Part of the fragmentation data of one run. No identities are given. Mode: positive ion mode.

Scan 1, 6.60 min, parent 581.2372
peak_list = [
    (145.092, 38),
    (163.079, 64),
    (219.097, 43),
    (239.073, 41),
    (241.227, 40),
    (254.250, 57),
    (255.139, 46),
    (267.122, 39),
    (267.155, 82),
    (297.236, 37),
    (300.290, 37),
    (311.279, 46),
    (337.100, 75),
    (338.106, 65),
    (361.126, 77),
    (380.283, 38),
    (412.315, 43),
    (450.247, 39),
    (459.197, 100),
    (578.380, 45),
    (579.321, 99),
    (579.361, 57)
]

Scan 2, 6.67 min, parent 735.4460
peak_list = [
    (102.051, 6),
    (170.051, 6),
    (228.201, 6),
    (295.233, 5),
    (321.234, 19),
    (322.239, 7),
    (325.248, 5),
    (365.128, 5),
    (393.166, 9),
    (412.293, 9),
    (434.287, 65),
    (435.187, 6),
    (435.294, 29),
    (437.269, 6),
    (481.253, 5),
    (501.258, 8),
    (601.367, 5),
    (635.353, 5),
    (732.462, 8),
    (733.421, 9),
    (733.478, 13),
    (735.445, 100)
]

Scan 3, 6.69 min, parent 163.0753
peak_list = [
    (105.035, 58),
    (163.072, 100)
]

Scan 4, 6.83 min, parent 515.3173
peak_list = [
    (91.042, 38),
    (95.068, 25),
    (109.099, 28),
    (171.129, 34),
    (175.112, 48),
    (181.138, 26),
    (187.116, 36),
    (188.154, 24),
    (189.166, 25),
    (195.121, 31),
    (204.083, 24),
    (215.127, 24),
    (223.210, 24),
    (235.149, 23),
    (237.050, 25),
    (257.198, 27),
    (353.275, 24),
    (358.101, 24),
    (408.270, 27),
    (435.325, 23),
    (473.415, 28),
    (513.345, 100)
]

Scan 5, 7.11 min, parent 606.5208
peak_list = [
    (98.984, 100),
    (211.110, 18),
    (239.086, 4),
    (239.140, 18),
    (256.262, 7),
    (351.264, 94),
    (352.266, 19),
    (603.401, 26),
    (604.404, 10)
]

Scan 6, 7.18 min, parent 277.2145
peak_list = [
    (95.089, 100),
    (137.140, 92),
    (137.964, 75),
    (169.105, 98),
    (175.145, 61),
    (233.130, 79),
    (261.225, 63)
]

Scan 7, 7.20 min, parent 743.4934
peak_list = [
    (169.100, 1),
    (199.093, 1),
    (209.071, 1),
    (227.204, 1),
    (248.252, 1),
    (255.223, 3),
    (283.235, 1),
    (366.144, 1),
    (375.236, 1),
    (390.313, 1),
    (394.294, 3),
    (395.183, 1),
    (395.233, 2),
    (461.305, 1),
    (463.069, 1),
    (463.243, 1),
    (575.363, 2),
    (700.523, 1),
    (740.516, 2),
    (741.464, 1),
    (741.529, 1),
    (743.489, 100)
]

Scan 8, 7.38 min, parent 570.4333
peak_list = [
    (179.075, 3),
    (227.199, 5),
    (229.070, 3),
    (230.153, 3),
    (241.150, 3),
    (241.213, 3),
    (245.127, 4),
    (255.221, 4),
    (309.057, 3),
    (311.285, 7),
    (328.289, 3),
    (365.147, 4),
    (368.353, 8),
    (553.416, 5),
    (567.235, 4),
    (567.335, 5),
    (567.392, 17),
    (568.297, 3),
    (568.342, 5),
    (568.395, 12),
    (568.456, 10),
    (570.431, 100)
]

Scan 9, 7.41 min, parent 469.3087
peak_list = [
    (83.088, 4),
    (107.073, 4),
    (155.092, 3),
    (159.087, 3),
    (159.099, 4),
    (183.032, 3),
    (188.037, 3),
    (189.113, 3),
    (203.101, 5),
    (231.157, 4),
    (239.165, 4),
    (272.170, 3),
    (283.262, 11),
    (375.181, 4),
    (397.237, 3),
    (423.305, 4),
    (425.229, 3),
    (449.359, 3),
    (466.372, 4),
    (466.417, 3),
    (467.355, 4),
    (469.312, 100)
]

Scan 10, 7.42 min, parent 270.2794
peak_list = [
    (82.070, 2),
    (85.099, 4),
    (95.088, 2),
    (97.097, 4),
    (109.097, 3),
    (111.084, 3),
    (139.112, 5),
    (143.106, 4),
    (155.063, 2),
    (157.126, 3),
    (167.142, 4),
    (171.136, 2),
    (172.176, 3),
    (185.179, 2),
    (195.175, 3),
    (213.191, 3),
    (233.228, 12),
    (251.200, 4),
    (251.239, 11),
    (253.214, 3),
    (268.268, 3),
    (270.280, 100)
]

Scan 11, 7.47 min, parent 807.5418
peak_list = [
    (215.130, 1),
    (221.135, 1),
    (227.202, 1),
    (242.176, 1),
    (257.143, 1),
    (283.265, 1),
    (284.260, 1),
    (331.194, 1),
    (389.219, 1),
    (404.305, 1),
    (457.292, 1),
    (551.309, 1),
    (719.482, 1),
    (803.473, 1),
    (803.586, 1),
    (804.517, 1),
    (805.445, 1),
    (805.486, 1),
    (805.524, 1),
    (805.571, 1),
    (805.616, 1),
    (807.542, 100)
]

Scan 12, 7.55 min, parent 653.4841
peak_list = [
    (283.262, 100),
    (284.263, 19),
    (337.103, 30),
    (338.091, 4),
    (338.117, 6),
    (653.480, 14)
]

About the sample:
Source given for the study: environmental samples
Instrument: maXis
Run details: setting: temperate forest facility; treatment: cadaver decomposition; material: soil swab near human cadaver; method: reverse phase C18, positive ESI, maXis II
Title: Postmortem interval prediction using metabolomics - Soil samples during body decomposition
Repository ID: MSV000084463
